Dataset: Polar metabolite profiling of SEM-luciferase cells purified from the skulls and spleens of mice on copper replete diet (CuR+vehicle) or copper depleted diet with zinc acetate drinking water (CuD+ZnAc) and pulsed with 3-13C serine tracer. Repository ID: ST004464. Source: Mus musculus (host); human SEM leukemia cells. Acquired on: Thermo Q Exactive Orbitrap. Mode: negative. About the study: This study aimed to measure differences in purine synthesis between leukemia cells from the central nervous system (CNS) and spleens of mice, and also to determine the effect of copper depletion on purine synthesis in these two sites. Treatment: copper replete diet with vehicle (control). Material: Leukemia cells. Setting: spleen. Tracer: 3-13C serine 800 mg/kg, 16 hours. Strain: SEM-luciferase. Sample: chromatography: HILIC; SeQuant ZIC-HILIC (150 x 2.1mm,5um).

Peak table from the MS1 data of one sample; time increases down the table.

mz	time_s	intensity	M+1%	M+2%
254.982	903	3.8e6	7	4
88.988	903	1.1e6	-	-
96.970	904	2.2e6	-	-
135.030	906	4.5e6	-	-
129.020	906	4.0e6	-	-
101.025	906	3.1e6	-	-
154.004	906	1.6e5	-	-
123.999	907	2.7e6	-	-
155.000	907	1.3e6	-	-
153.991	907	1.7e5	-	-
112.988	909	6.4e5	-	-
197.978	909	2.6e5	-	-
96.970	910	2.0e6	-	-
129.020	913	3.4e6	-	-
101.025	914	2.9e6	-	-
378.989	916	9.0e5	-	-
127.004	917	1.3e6	-	-
414.952	918	1.9e5	-	-
426.956	920	9.6e5	21	-
432.943	920	5.8e5	21	-
410.998	920	3.7e5	-	-
379.993	920	1.8e5	-	-
168.984	921	7.1e5	-	-
197.978	921	2.7e5	-	-
197.996	921	2.1e5	-	-
411.189	921	1.6e5	-	-
322.981	922	1.1e6	-	-
510.887	922	9.4e5	29	12
167.976	922	5.9e5	-	-
183.971	922	3.6e5	-	-
319.970	922	2.5e5	-	-
102.742	922	2.3e5	-	-
454.925	922	2.1e5	-	-
105.976	922	1.9e5	-	-
275.980	922	1.7e5	-	-
366.972	923	1.0e6	-	-
112.988	923	6.0e5	-	-
292.983	923	2.6e5	-	-
508.929	923	2.3e5	-	-
211.967	923	1.9e5	-	-
167.994	923	1.8e5	-	-
822.933	924	5.1e5	42	22
411.006	924	2.1e5	-	-
212.974	925	5.5e5	-	-
204.977	925	2.5e5	-	-
80.965	927	1.6e6	-	-
153.991	927	2.0e5	-	-
367.975	927	1.6e5	-	-
135.030	928	4.6e6	-	-
129.020	928	3.7e6	-	-
134.048	928	2.2e6	-	-
197.979	928	2.6e5	-	-
125.900	928	1.8e5	-	-
123.999	929	2.6e6	-	-
101.025	930	2.8e6	-	-
96.970	931	2.0e6	-	-
127.004	931	1.3e6	-	-
225.005	934	3.2e5	-	-
444.949	935	4.2e5	20	-
245.954	935	3.0e5	-	-
135.030	936	4.4e6	-	-
101.025	936	2.5e6	-	-
96.970	936	1.9e6	-	-
112.988	936	5.2e5	-	-
125.900	936	1.6e5	-	-
129.020	937	3.6e6	-	-
80.965	937	1.6e6	-	-
116.929	938	1.1e6	-	-
184.992	940	3.1e5	-	-
335.009	940	2.4e5	-	-
382.967	941	1.5e6	13	8
129.020	943	3.5e6	-	-
141.002	943	9.7e5	-	-
271.988	943	6.7e5	14	-
135.030	944	4.1e6	-	-
101.025	944	2.6e6	-	-
123.999	944	2.5e6	-	-
134.048	944	1.9e6	-	-
127.004	944	1.4e6	-	-
444.967	944	3.9e5	-	-
80.965	948	1.5e6	-	-
273.884	954	1.6e5	-	-
96.970	955	1.9e6	-	-
112.988	955	4.9e5	-	-
135.030	956	4.3e6	-	-
129.020	956	3.7e6	-	-
195.906	956	3.7e5	-	-
389.477	957	3.3e5	44	-
125.900	957	1.6e5	-	-
112.988	959	5.6e5	-	-
272.884	963	5.2e5	-	-
288.951	963	2.2e5	-	-
194.906	964	2.3e6	-	-
127.004	964	1.2e6	-	-
363.978	968	4.1e6	13	4
123.999	968	2.4e6	-	-
125.900	969	1.6e5	-	-
353.976	972	3.1e5	-	-
80.965	974	1.5e6	-	-
135.030	975	4.1e6	-	-
129.020	975	3.6e6	-	-
115.004	975	2.3e6	-	-
127.004	975	1.3e6	-	-
367.053	975	5.5e5	-	-
124.008	975	3.8e5	-	-
278.999	975	3.3e5	-	-
571.000	975	2.8e5	-	-
501.218	975	2.2e5	-	-
274.951	975	2.2e5	-	-
265.021	975	2.0e5	-	-
231.975	976	2.4e5	-	-
125.900	976	1.6e5	-	-
197.978	977	2.1e5	-	-
381.989	978	2.2e5	-	-
207.013	979	1.6e5	-	-
129.020	983	3.5e6	-	-
135.030	984	4.2e6	-	-
111.009	984	1.5e6	-	-
123.999	985	2.2e6	-	-
261.967	985	3.4e5	-	-
208.935	987	1.7e5	-	-
129.020	990	3.6e6	-	-
80.965	990	1.6e6	-	-
112.988	990	5.6e5	-	-
328.926	991	1.9e5	-	-
235.954	992	3.2e5	-	-
125.901	994	1.8e5	-	-
96.970	995	1.7e6	-	-
106.996	996	4.1e6	-	-
313.932	996	2.4e5	-	-
129.020	1001	3.5e6	-	-
123.999	1001	2.2e6	-	-
226.997	1001	3.3e5	-	-
250.949	1001	1.8e5	-	-
254.016	1002	5.1e5	-	-
295.886	1004	4.3e5	-	-
132.868	1004	2.5e5	-	-
135.030	1007	4.3e6	-	-
123.999	1007	2.2e6	-	-
101.025	1007	2.1e6	-	-
125.900	1007	2.0e5	-	-
297.884	1008	2.8e5	17	27
197.979	1008	1.8e5	-	-
99.009	1009	1.1e6	-	-
80.965	1014	1.4e6	-	-
125.900	1014	2.3e5	-	-
94.993	1018	5.0e5	-	-
135.030	1020	4.2e6	-	-
129.020	1020	3.3e6	-	-
127.004	1020	1.2e6	-	-
100.986	1020	9.6e5	-	-
125.900	1020	2.8e5	-	-
155.000	1022	8.2e5	-	-
101.025	1025	2.2e6	-	-
100.986	1025	1.1e6	-	-
101.025	1031	2.1e6	-	-
123.999	1031	2.1e6	-	-
135.030	1033	4.3e6	-	-
96.970	1033	1.6e6	-	-
127.004	1033	1.1e6	-	-
155.000	1033	9.0e5	-	-
125.901	1037	2.8e5	-	-
155.000	1039	8.5e5	-	-
135.030	1040	4.0e6	-	-
101.025	1040	2.1e6	-	-
99.009	1043	1.0e6	-	-
135.030	1047	3.8e6	-	-
123.999	1047	1.9e6	-	-
